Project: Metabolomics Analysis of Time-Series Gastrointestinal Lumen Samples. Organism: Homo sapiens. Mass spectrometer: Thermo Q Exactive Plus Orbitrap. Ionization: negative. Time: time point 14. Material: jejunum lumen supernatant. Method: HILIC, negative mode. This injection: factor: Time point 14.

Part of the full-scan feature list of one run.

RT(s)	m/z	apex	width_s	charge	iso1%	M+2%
91	329.2318	2.2e5	2	-	-	-
91	267.0864	2.0e5	3	-	-	-
91	221.0805	2.0e5	4	-	-	-
91	196.0237	1.7e5	2	-	-	-
91	279.0862	1.6e5	3	-	-	-
91	268.1178	1.5e5	2	-	-	-
91	159.0646	1.5e5	2	-	-	-
91	247.0600	1.5e5	3	-	-	-
91	177.0389	1.4e5	2	-	-	-
91	205.0491	1.4e5	3	-	-	-
91	291.0861	1.4e5	7	-	-	-
91	183.0648	1.1e5	2	-	-	-
91	211.0963	1.1e5	3	-	-	-
91	255.0863	1.1e5	2	-	-	-
91	129.0176	1.0e5	3	-	-	-
91	417.0492	1.0e5	1	-	-	-
91	309.0967	1.0e5	4	-	-	-
91	261.0757	1.0e5	3	-	-	-
91	281.1017	1.0e5	2	-	-	-
91	333.0967	9.5e4	2	-	-	-
91	263.0914	9.5e4	7	-	-	-
91	347.0757	9.4e4	2	-	-	-
91	239.0910	9.4e4	3	-	-	-
91	155.0333	9.2e4	2	-	-	-
91	233.0804	9.0e4	2	-	-	-
91	125.0227	8.8e4	3	-	-	-
91	208.0601	8.7e4	2	-	-	-
91	293.1019	8.5e4	4	-	-	-
91	317.0661	7.4e4	3	-	-	-
91	307.0810	3.0e5	5	-	-	-
91	257.0656	2.3e5	2	-	-	-
91	551.3028	2.2e5	1	-	-	-
91	319.0810	1.7e5	2	-	-	-
91	197.0805	1.4e5	2	-	-	-
91	195.0647	1.3e5	2	-	-	-
91	289.0706	1.2e5	3	-	-	-
91	329.1129	1.2e5	2	-	-	-
91	331.1285	1.2e5	3	-	-	-
91	219.0648	1.1e5	2	-	-	-
91	259.0601	1.1e5	2	-	-	-
91	303.0708	1.0e5	1	-	-	-
91	303.0860	1.0e5	6	-	-	-
91	321.0966	1.0e5	7	-	-	-
91	171.0646	9.7e4	3	-	-	-
91	232.9300	9.2e4	10	-	-	-
91	305.1017	8.9e4	3	-	-	-
91	317.1018	8.7e4	3	-	-	-
91	241.0705	7.6e4	4	-	-	-
91	345.0973	7.5e4	4	-	-	-
92	413.1623	3.6e5	2	-	-	-
92	134.8634	2.8e5	18	-	-	-
92	255.1127	1.9e5	3	1	18	-
92	207.0108	8.9e4	2	-	-	-
92	329.1016	8.8e4	3	-	-	-
92	287.0549	4.2e5	2	1	15	-
92	181.0491	4.0e5	2	1	12	-
92	187.9403	2.4e5	15	-	-	-
92	239.9960	1.3e5	2	-	-	-
92	135.0434	9.7e4	4	-	-	-
92	297.1233	8.7e4	2	-	-	-
93	211.0460	1.6e5	1	-	-	-
93	351.0918	1.2e5	2	-	-	-
93	291.0710	1.1e5	1	-	-	-
93	193.0603	8.8e4	1	-	-	-
93	231.0498	8.7e4	2	-	-	-
93	254.0117	9.4e4	2	-	-	-
94	466.2653	8.7e4	2	1	23	-
94	95.0234	4.4e5	2	-	-	-
94	65.0129	2.9e5	9	-	-	-
94	223.0234	1.1e5	5	1	10	-
94	191.0546	2.0e5	10	-	-	-
94	84.0074	1.5e5	8	-	-	-
95	199.0268	1.7e5	2	-	-	-
95	116.9192	1.2e5	7	-	-	-
95	144.9218	5.1e5	8	-	-	-
96	116.9268	3.5e5	5	-	-	-
96	160.9339	1.5e5	7	-	-	-
96	221.9015	8.9e4	8	-	-	-
96	92.9263	8.1e4	5	-	-	-
96	113.0227	3.8e5	3	1	6	-
96	197.0441	1.0e5	9	-	-	-
96	201.0390	3.2e5	2	1	9	-
96	403.0324	1.1e5	5	1	18	-
96	87.0183	9.2e4	2	-	-	-
97	157.0490	1.8e5	7	1	9	-
97	99.9241	8.2e4	11	-	-	-
97	144.9217	5.8e5	3	-	-	-
97	112.9839	4.4e5	3	-	-	-
98	333.0272	3.4e5	3	1	13	6
98	213.0390	3.1e5	3	1	9	-
98	116.9268	3.3e5	24	-	-	-
98	212.0552	2.2e5	3	1	10	-
98	284.0222	8.0e4	3	-	-	-
98	117.0540	3.3e5	3	-	-	-
98	161.0439	2.8e5	3	1	7	-
98	207.0496	2.4e5	3	1	8	-
98	321.0271	1.2e5	3	1	14	-
98	269.0656	1.1e5	6	1	15	-
98	197.0207	1.1e5	2	-	-	-
98	351.0920	1.0e5	3	1	14	-
98	581.2387	8.4e4	4	1	31	-
98	220.0601	7.4e4	7	-	-	-
99	65.0129	2.1e5	1	-	-	-
99	111.0434	1.8e5	3	-	-	-
99	138.0544	1.0e5	5	-	-	-
99	153.8669	9.9e4	8	-	-	-
99	316.9490	7.9e4	3	-	-	-
100	153.0540	1.9e5	5	-	-	-
100	192.9797	1.7e5	3	-	-	-
100	197.8065	8.1e4	9	-	-	-
100	185.0804	1.4e5	6	-	-	-
100	179.0333	5.1e5	6	1	11	-
100	257.0768	2.7e5	2	1	13	-
100	222.9904	1.9e5	3	1	5	-
100	64.7483	1.2e5	5	-	-	-
100	82.9525	9.6e4	3	-	-	-
101	173.0803	3.9e5	5	1	11	-
101	64.7472	2.0e5	6	-	-	-
101	135.0433	1.8e5	5	1	7	-
101	297.1441	1.4e5	11	1	16	-
101	244.0035	1.2e5	6	2	29	-
101	564.0467	1.1e5	4	1	28	-
101	392.0971	7.4e4	3	-	-	-
101	137.0227	3.1e5	6	-	-	-
101	219.0496	2.0e5	2	-	-	-
101	173.0439	1.9e5	2	-	-	-
102	429.0478	4.3e5	5	1	21	-
102	465.1019	1.7e5	13	1	28	-
102	186.0757	1.3e5	8	-	-	-
102	410.9987	1.1e5	4	-	-	-
102	83.0234	9.2e4	4	-	-	-
102	247.9172	9.1e4	2	-	-	-
102	145.0490	9.3e4	3	-	-	-
102	259.0446	7.9e4	3	-	-	-
103	71.0122	2.3e5	1	-	-	-
103	150.0541	2.0e5	3	-	-	-
103	382.0198	1.7e5	4	-	-	-
103	506.0885	1.2e5	2	-	-	-
104	171.0283	3.0e5	6	-	-	-
104	503.0305	1.7e5	4	1	28	-
104	252.0085	1.5e5	5	2	32	-
104	87.0321	9.6e4	7	-	-	-
104	281.0657	7.9e4	4	-	-	-
104	129.0437	5.2e5	4	-	-	-
104	85.0419	1.9e5	5	-	-	-
104	258.0066	5.6e5	4	1	13	-
104	447.0585	2.5e5	3	1	21	-
104	129.0284	1.3e5	3	-	-	-
104	423.0739	8.9e4	3	-	-	-
105	191.0005	1.6e5	3	-	-	-
105	283.1287	8.2e4	21	-	-	-
105	114.9786	1.4e5	3	-	-	-
105	153.0289	7.8e4	2	-	-	-
105	186.1119	1.0e5	4	-	-	-
105	115.0080	8.0e4	2	-	-	-
106	218.9955	1.4e5	3	-	-	-
106	241.0705	1.3e5	3	-	-	-
106	129.4223	7.5e4	3	-	-	-
107	272.0224	3.0e5	4	1	17	-
107	111.0071	1.3e5	9	-	-	-
107	269.9462	9.0e4	6	-	-	-
107	267.0111	2.9e5	5	-	-	-
107	140.9844	1.1e5	17	-	-	-
107	145.0490	1.0e5	3	-	-	-
107	228.9433	3.3e5	7	-	-	-
107	222.9905	1.4e5	4	-	-	-
108	377.0685	3.1e5	6	1	23	-
108	214.9276	1.6e5	6	-	-	-
108	207.0648	1.4e5	6	-	-	-
108	184.0600	1.3e5	4	-	-	-
109	228.0085	2.5e5	5	2	27	-
109	117.0062	1.7e5	6	-	-	-
109	252.9954	8.7e4	2	-	-	-
109	266.0167	1.2e5	7	-	-	-
109	234.0759	1.1e5	4	1	21	-
109	199.0710	2.3e5	7	1	10	-
109	317.0865	1.5e5	2	1	13	-
109	257.0768	3.9e5	2	1	11	18
109	255.9306	8.7e4	4	-	-	-
110	84.0074	9.3e4	3	-	-	-
110	159.0647	3.8e5	5	1	8	-
110	103.0384	2.3e5	3	1	4	-
110	451.0866	2.0e5	3	1	22	-
110	313.0012	8.3e4	6	-	-	-
110	121.0278	2.2e5	6	-	-	-
110	287.0220	1.9e5	10	2	33	-
111	61.9868	2.4e5	5	-	-	-
111	211.0823	2.2e5	11	1	11	-
111	274.0922	1.8e5	3	-	-	-
111	181.0491	6.0e5	8	1	11	-
111	97.0642	1.0e5	6	-	-	-
112	115.9190	5.8e5	4	-	-	-
112	65.0129	2.9e5	21	-	-	-
112	281.0655	1.1e5	7	1	18	-
112	137.0340	3.2e5	2	-	-	-
112	415.1782	1.1e5	7	-	-	-
112	178.0494	9.2e4	9	-	-	-
113	173.0188	8.5e4	3	-	-	-
113	169.0490	1.4e5	5	1	11	-
113	137.0340	3.3e5	3	1	7	-
113	392.0972	1.0e5	4	1	22	-
114	132.8661	2.2e5	6	-	-	-
114	293.0656	5.0e5	7	1	15	-
114	201.0390	2.0e5	3	1	10	-
114	144.9218	5.2e5	5	-	-	-
114	61.9868	3.3e5	4	-	-	-
114	239.0548	1.6e5	8	1	13	-
115	220.0601	3.8e5	10	1	14	-
115	205.0492	1.3e5	7	-	-	-
116	259.0812	8.3e4	4	-	-	-
116	275.0111	1.1e5	7	1	13	-
117	193.0490	2.4e5	8	1	12	-
117	190.0495	2.3e5	10	-	-	-
117	140.9844	8.7e4	12	-	-	-
117	68.2512	7.9e4	8	-	-	-
118	144.9218	5.1e5	1	-	-	-
118	252.0503	7.9e4	10	1	12	-
119	113.0227	1.8e5	4	-	-	-
119	144.9218	5.5e5	2	-	-	-
119	289.0707	7.9e4	24	-	-	-
119	167.8351	1.8e5	21	-	-	-
120	171.8299	1.0e5	20	-	-	-
120	207.0285	2.5e5	4	1	13	-
120	169.8324	1.9e5	20	-	-	-
121	447.0585	5.8e5	8	1	20	-
121	245.0462	1.2e5	8	-	-	-
121	155.0333	1.2e5	8	-	-	-
121	158.0806	8.8e4	4	-	-	-
121	223.0234	8.1e4	8	-	-	-
121	144.9218	6.0e5	3	-	-	-
121	93.0329	1.7e5	7	-	-	-
121	172.0963	1.3e5	5	-	-	-
121	212.0213	8.8e4	8	-	-	-
121	200.0550	8.3e4	4	-	-	-
121	182.0444	7.5e4	4	-	-	-
121	272.0224	1.3e5	6	-	-	-
122	187.0597	4.0e5	9	1	10	-
122	116.9268	3.6e5	4	-	-	-
122	185.0552	1.9e5	3	-	-	-
122	201.0212	1.2e5	8	-	-	-
122	155.0697	2.7e5	4	-	-	-
122	84.0074	2.2e5	7	-	-	-
122	96.0074	7.5e4	4	-	-	-
122	169.0490	9.2e4	5	-	-	-
123	237.0756	3.6e5	15	1	14	-
123	180.0321	1.5e5	4	-	-	-
123	140.9844	8.4e4	4	-	-	-
123	171.0647	5.9e5	4	1	9	-
123	157.0490	1.1e5	18	-	-	-
124	65.0129	2.4e5	4	-	-	-
124	112.9839	4.5e5	4	-	-	-
124	286.0379	2.5e5	5	1	7	-
124	303.1338	1.8e5	4	1	14	-
124	247.0420	1.3e5	8	-	-	-
124	157.0313	1.3e5	7	-	-	-
124	198.0757	1.2e5	5	-	-	-
124	218.9871	9.4e4	6	-	-	-
125	184.0600	2.0e5	5	1	10	-
125	110.9563	1.9e5	7	-	-	-
125	355.0826	1.1e5	7	-	-	-
125	219.0397	8.0e4	6	-	-	-
125	261.1364	2.1e5	4	1	15	40
125	111.0435	1.3e5	8	-	-	-
125	271.1653	5.5e5	5	1	15	-
125	227.9959	4.3e5	5	-	-	-
125	210.0242	3.2e5	7	-	-	-
125	180.0367	2.9e5	12	1	9	-
125	225.0392	2.1e5	9	1	13	-
125	293.0867	1.3e5	9	-	-	-
125	230.1384	8.3e4	12	-	-	-
126	169.0854	1.5e5	4	-	-	-
126	144.9218	6.1e5	4	-	-	-
126	279.0862	1.2e5	22	-	-	-
126	197.0441	1.1e5	13	-	-	-
126	225.0253	8.5e4	19	-	-	-
126	140.9843	7.5e4	1	-	-	-
126	251.0761	7.5e4	7	-	-	-
126	84.0074	1.4e5	1	-	-	-
126	195.0648	1.3e5	11	-	-	-
127	65.0129	2.4e5	7	-	-	-
128	84.0075	1.7e5	5	-	-	-
129	171.0106	2.6e5	6	1	10	6
129	211.0459	1.8e5	5	1	9	-
129	140.9844	8.5e4	12	-	-	-
129	239.0913	8.4e4	19	-	-	-
129	172.0963	2.5e5	4	-	-	-
130	110.9741	3.1e5	8	-	-	-
130	201.0754	2.0e5	5	1	10	-
130	117.0540	1.3e5	12	-	-	-
131	167.0698	8.5e4	4	-	-	-
131	187.0960	8.5e4	4	-	-	-
131	146.9642	3.8e5	1	-	-	-
131	141.0540	1.0e5	4	-	-	-
132	207.0496	4.6e5	6	1	8	-
132	134.8930	2.5e5	23	-	-	-
132	153.8669	9.1e4	23	-	-	-
132	127.0384	8.2e4	11	-	-	-
132	189.0390	1.2e5	5	-	-	-
132	113.0227	1.9e5	3	1	8	-
133	95.0122	1.1e5	5	-	-	-
133	166.0493	1.0e5	9	-	-	-
133	432.3101	2.2e5	5	1	32	-
133	135.0434	1.8e5	21	-	-	-
133	495.3060	1.8e5	4	1	30	9
133	183.0647	1.7e5	11	1	11	-
133	293.1019	1.1e5	8	-	-	-
133	251.0113	5.8e5	7	2	23	-
133	398.0712	3.1e5	8	-	-	-
133	503.0306	7.7e4	5	1	31	-
134	223.8711	1.4e5	7	-	-	-
134	113.0227	2.2e5	4	-	-	-
134	240.9008	7.5e4	6	-	-	-
135	243.8981	5.0e5	7	-	-	-
135	248.9207	3.4e5	9	-	-	-
135	227.0548	2.3e5	8	-	-	-
135	221.8733	2.2e5	7	-	-	-
135	245.8936	2.1e5	7	-	-	-
135	442.1238	1.5e5	5	-	-	-
135	379.1284	9.2e4	6	1	32	-
135	62.9838	8.1e4	7	-	-	-
135	144.9218	4.8e5	2	-	-	-
135	250.0015	9.7e4	6	-	-	-
136	241.0342	1.7e5	11	1	13	-
137	65.0129	2.6e5	5	-	-	-
137	134.8930	4.4e5	9	-	-	-
137	161.9120	1.9e5	7	-	-	-
137	242.0659	9.2e4	6	-	-	-
137	136.8899	1.4e5	10	-	-	-
137	63.9910	1.4e5	5	-	-	-
137	275.0221	1.3e5	8	1	15	-
137	303.0862	1.2e5	16	1	22	-
137	241.8977	8.9e4	7	-	-	-
137	204.9306	7.7e4	9	-	-	-
137	180.0650	1.9e5	7	-	-	-
138	248.8924	1.1e5	6	-	-	-
138	144.9218	4.5e5	2	-	-	-
138	227.9959	2.0e5	6	-	-	-
138	168.0286	1.9e5	5	-	-	-
138	197.0666	1.5e5	4	1	12	-
139	115.9190	6.1e5	2	-	-	-
139	288.0575	8.4e4	4	-	-	-
139	211.0459	1.6e5	6	-	-	-
139	213.0391	1.3e5	7	-	-	-
139	196.8517	9.1e4	9	-	-	-
139	448.0620	7.4e4	6	-	-	-
139	131.0333	1.9e5	5	-	-	-
140	144.0649	3.5e5	4	1	7	-
140	215.0548	1.1e5	10	-	-	-
140	194.8542	9.5e4	10	-	-	-
140	447.0585	3.7e5	6	-	-	-
140	65.0129	2.5e5	6	-	-	-
140	286.0379	1.1e5	6	-	-	-
140	140.9844	8.0e4	4	-	-	-
141	258.0192	1.5e5	13	-	-	-
141	114.0543	1.2e5	2	-	-	-
142	197.0208	1.4e5	4	-	-	-
142	216.9798	1.3e5	4	-	-	-
142	273.0064	3.2e5	8	1	11	6
142	257.0655	1.2e5	9	1	12	-
142	216.1228	8.9e4	6	-	-	-
142	204.9798	4.6e5	12	1	7	4
142	138.0544	1.7e5	4	1	8	-
143	144.9218	5.6e5	4	-	-	-
143	89.0228	5.1e5	15	-	-	-
143	285.0714	1.0e5	3	-	-	-
143	243.0499	7.8e4	9	-	-	-
143	158.0443	2.9e5	8	1	10	-
143	155.0333	1.4e5	5	-	-	-
143	236.0400	1.1e5	5	-	-	-
144	377.0685	1.1e5	5	1	19	-
144	228.0085	1.0e5	5	2	26	-
144	114.0544	1.9e5	8	-	-	-
144	170.0443	1.3e5	4	-	-	-
144	140.9844	9.1e4	10	-	-	-
144	144.9218	5.8e5	4	1	1	-
144	135.0435	3.2e5	18	-	-	-
144	211.0180	1.8e5	4	1	15	-
144	147.0282	1.2e5	4	-	-	-
145	209.0208	5.3e5	5	-	-	-
145	227.0548	3.7e5	4	1	11	-
145	263.0565	1.0e5	5	-	-	-
145	229.0704	1.0e5	10	-	-	-
145	116.9268	3.5e5	22	-	-	-
145	197.0804	9.4e4	9	-	-	-
146	253.0706	3.4e5	34	-	-	-
146	127.0384	7.8e4	6	-	-	-
146	65.0129	2.3e5	8	-	-	-
147	185.0440	3.8e5	5	1	9	-
147	141.0175	1.1e5	8	-	-	-
147	171.0105	1.4e5	6	-	-	-
149	144.9218	5.6e5	3	-	-	-
149	187.0597	3.7e5	5	1	10	-
150	112.9839	4.5e5	11	-	-	-
150	132.8662	4.4e5	30	-	-	-
150	265.0707	1.9e5	15	-	-	-
150	195.0760	1.3e5	5	-	-	-
150	217.0163	8.2e4	8	-	-	-
150	129.0176	3.1e5	2	-	-	-
150	136.8615	1.3e5	76	-	-	-
150	189.0360	1.2e5	5	-	-	-
